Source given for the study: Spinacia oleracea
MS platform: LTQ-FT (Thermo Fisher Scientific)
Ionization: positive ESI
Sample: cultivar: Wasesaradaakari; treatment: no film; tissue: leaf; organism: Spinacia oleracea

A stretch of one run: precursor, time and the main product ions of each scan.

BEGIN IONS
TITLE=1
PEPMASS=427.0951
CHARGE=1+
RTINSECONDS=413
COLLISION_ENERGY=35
298.0338 100
409.0699 3
END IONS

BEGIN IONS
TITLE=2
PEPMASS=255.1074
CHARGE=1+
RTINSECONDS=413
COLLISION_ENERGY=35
97.0244 6
145.0253 20
156.0358 5
162.9552 100
188.9447 4
194.9895 3
195.7813 5
208.9630 4
219.0881 13
226.9360 6
236.1489 4
237.2341 47
END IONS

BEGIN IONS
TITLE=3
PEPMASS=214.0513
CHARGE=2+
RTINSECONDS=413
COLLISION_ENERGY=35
73.1711 7
74.1799 11
120.1393 52
146.6575 5
160.4968 10
169.4421 14
177.1032 6
182.5934 8
191.0770 19
205.5424 19
306.1374 10
308.1927 100
338.0190 19
364.1066 8
END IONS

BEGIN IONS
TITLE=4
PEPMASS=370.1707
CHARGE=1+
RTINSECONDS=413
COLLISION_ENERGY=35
116.1489 100
END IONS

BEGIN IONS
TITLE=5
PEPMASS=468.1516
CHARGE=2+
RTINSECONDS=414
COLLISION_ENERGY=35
297.1142 63
309.2697 23
314.2899 14
337.9904 34
339.0739 100
340.7953 15
342.9565 26
370.3180 52
399.2962 16
449.1494 30
450.0150 52
451.1996 16
560.7136 36
627.4882 25
END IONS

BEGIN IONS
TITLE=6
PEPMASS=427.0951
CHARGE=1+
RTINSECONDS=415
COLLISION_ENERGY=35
298.0594 100
409.0807 3
END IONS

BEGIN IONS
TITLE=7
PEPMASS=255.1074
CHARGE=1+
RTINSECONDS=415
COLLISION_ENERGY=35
96.9512 3
137.1092 2
162.9780 100
171.0221 14
199.2203 3
208.0474 2
219.1595 11
237.0543 34
END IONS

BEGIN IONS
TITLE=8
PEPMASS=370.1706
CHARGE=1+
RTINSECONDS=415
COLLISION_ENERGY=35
116.1377 100
END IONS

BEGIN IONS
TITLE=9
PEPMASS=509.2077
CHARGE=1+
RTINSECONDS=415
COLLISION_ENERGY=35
255.0265 100
395.8048 15
481.7040 24
491.1929 30
END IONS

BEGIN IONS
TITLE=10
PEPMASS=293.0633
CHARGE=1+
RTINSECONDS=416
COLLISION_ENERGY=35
159.1156 33
160.1638 62
193.1424 16
217.2446 100
237.2733 22
242.2569 11
246.0108 56
247.1334 55
261.0379 19
274.0790 46
275.1152 49
END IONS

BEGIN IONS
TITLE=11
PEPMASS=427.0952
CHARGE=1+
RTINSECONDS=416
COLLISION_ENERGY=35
298.0688 100
409.1116 2
END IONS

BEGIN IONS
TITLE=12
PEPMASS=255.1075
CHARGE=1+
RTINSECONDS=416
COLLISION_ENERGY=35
95.0769 4
113.0883 4
122.8754 6
135.1599 5
145.0028 10
149.1709 6
163.0217 100
172.1509 3
209.1030 4
219.2531 8
225.0588 2
227.1066 4
236.0380 6
239.9600 13
END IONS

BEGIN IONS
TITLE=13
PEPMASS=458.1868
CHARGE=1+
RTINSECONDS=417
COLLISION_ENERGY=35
204.1849 79
205.0402 29
295.0339 29
310.1454 24
325.0595 42
367.9159 100
440.1992 65
441.1283 81
443.1898 27
END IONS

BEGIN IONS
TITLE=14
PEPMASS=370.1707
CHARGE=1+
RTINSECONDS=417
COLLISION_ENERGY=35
116.1530 100
289.0217 8
END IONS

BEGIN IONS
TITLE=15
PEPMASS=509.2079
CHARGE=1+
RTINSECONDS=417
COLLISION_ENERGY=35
185.2323 4
255.0776 5
292.8682 6
309.1152 4
347.0338 100
348.3210 2
448.5186 3
491.4321 8
END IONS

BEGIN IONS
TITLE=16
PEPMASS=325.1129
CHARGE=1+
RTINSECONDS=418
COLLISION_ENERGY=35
127.1006 5
145.1188 8
162.8928 13
212.1541 4
222.9655 3
247.1804 2
252.9202 6
258.8560 7
268.1890 100
269.2051 27
271.0442 15
288.2342 8
288.8538 43
307.1862 3
END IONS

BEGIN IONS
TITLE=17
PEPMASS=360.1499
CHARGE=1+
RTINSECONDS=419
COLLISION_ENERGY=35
145.0323 9
162.9799 8
180.1680 6
198.1438 6
288.9811 25
306.3241 8
307.0761 6
324.0527 13
324.8860 100
341.8254 6
342.7758 64
344.0894 30
345.2260 14
346.0913 11
END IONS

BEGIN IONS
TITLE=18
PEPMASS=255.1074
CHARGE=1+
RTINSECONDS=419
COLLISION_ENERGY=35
121.1483 8
125.1628 15
145.1645 7
156.0646 23
162.9984 33
180.1139 10
198.9761 11
207.1124 7
209.1967 33
219.1844 40
227.0926 31
237.1703 100
245.8601 7
END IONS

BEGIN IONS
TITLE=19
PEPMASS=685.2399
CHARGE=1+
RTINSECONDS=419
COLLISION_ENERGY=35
340.8538 35
341.8791 50
343.2533 20
382.8712 100
430.1814 55
536.3403 30
652.0882 33
667.3003 29
END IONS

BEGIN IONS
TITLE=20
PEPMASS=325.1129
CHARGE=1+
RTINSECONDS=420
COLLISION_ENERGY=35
127.1190 17
145.1759 18
163.0368 31
217.0444 4
222.9658 5
247.0479 5
253.0029 18
258.9732 18
268.1882 29
269.2733 11
271.1063 45
288.2256 30
288.8878 100
307.0883 10
END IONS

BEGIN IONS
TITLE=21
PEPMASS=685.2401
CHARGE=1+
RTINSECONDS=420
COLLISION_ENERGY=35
325.4069 100
342.4562 67
END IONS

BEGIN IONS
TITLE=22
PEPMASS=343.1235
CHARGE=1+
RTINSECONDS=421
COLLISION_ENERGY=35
142.0123 9
163.1164 11
181.0271 12
193.0250 11
195.0972 7
212.1520 10
271.0857 10
281.1527 17
289.9799 29
297.0861 6
306.7472 6
311.1446 18
324.7257 100
325.7658 12
END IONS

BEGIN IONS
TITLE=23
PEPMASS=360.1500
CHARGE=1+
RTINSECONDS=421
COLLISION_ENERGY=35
145.0452 9
163.0708 9
180.0946 7
258.9254 9
288.2984 9
289.1030 21
307.0758 11
324.3525 43
324.9900 100
342.1867 17
342.8131 78
344.0974 31
345.0788 11
346.0695 11
END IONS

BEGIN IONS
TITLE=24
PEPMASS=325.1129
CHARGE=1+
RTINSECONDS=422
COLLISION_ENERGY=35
127.1445 16
145.0641 22
163.0973 26
199.0920 3
222.9743 6
247.0238 5
253.0668 15
258.9021 17
268.1534 20
269.2203 11
270.9760 41
288.2120 23
288.9054 100
306.9119 10
END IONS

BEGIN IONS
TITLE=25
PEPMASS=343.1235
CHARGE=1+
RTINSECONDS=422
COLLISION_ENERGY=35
213.2401 4
237.1863 15
258.9506 48
270.1630 3
270.8224 9
275.2538 9
287.9822 15
288.9245 85
296.1331 4
307.0921 9
315.2177 6
325.0283 100
325.9047 7
END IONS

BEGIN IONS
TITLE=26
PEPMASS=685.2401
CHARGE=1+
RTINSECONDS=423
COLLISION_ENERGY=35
429.1814 100
END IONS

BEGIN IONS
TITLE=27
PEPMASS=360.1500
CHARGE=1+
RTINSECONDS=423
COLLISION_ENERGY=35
145.0581 7
162.9051 9
180.0825 6
198.1303 5
276.8927 4
288.2528 2
288.9387 14
306.8544 14
323.8802 7
324.8284 100
342.6870 68
344.0281 14
344.9895 7
346.1074 6
END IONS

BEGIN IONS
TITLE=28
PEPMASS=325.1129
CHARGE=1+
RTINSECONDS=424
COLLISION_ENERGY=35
127.1245 16
145.0788 23
163.0217 32
199.0997 3
223.1958 6
247.0255 6
253.0842 15
258.8626 20
268.1779 12
269.2715 12
270.9327 43
288.2018 24
289.0089 100
306.9354 11
END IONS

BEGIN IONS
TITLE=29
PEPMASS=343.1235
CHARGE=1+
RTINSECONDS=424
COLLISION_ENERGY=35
163.0158 33
180.1147 13
230.0128 6
259.0871 10
271.0708 16
274.2252 12
285.1399 6
289.1186 25
301.2182 7
310.8581 10
315.1977 9
324.3464 26
325.0273 100
328.0115 13
END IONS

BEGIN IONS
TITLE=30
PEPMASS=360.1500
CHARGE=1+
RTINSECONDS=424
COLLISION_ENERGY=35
127.1472 8
145.1261 7
162.9621 9
180.1211 8
258.8407 6
289.0479 17
306.6769 14
324.2260 20
324.8820 100
341.9185 8
342.7791 69
344.0948 26
345.1053 9
346.1468 8
END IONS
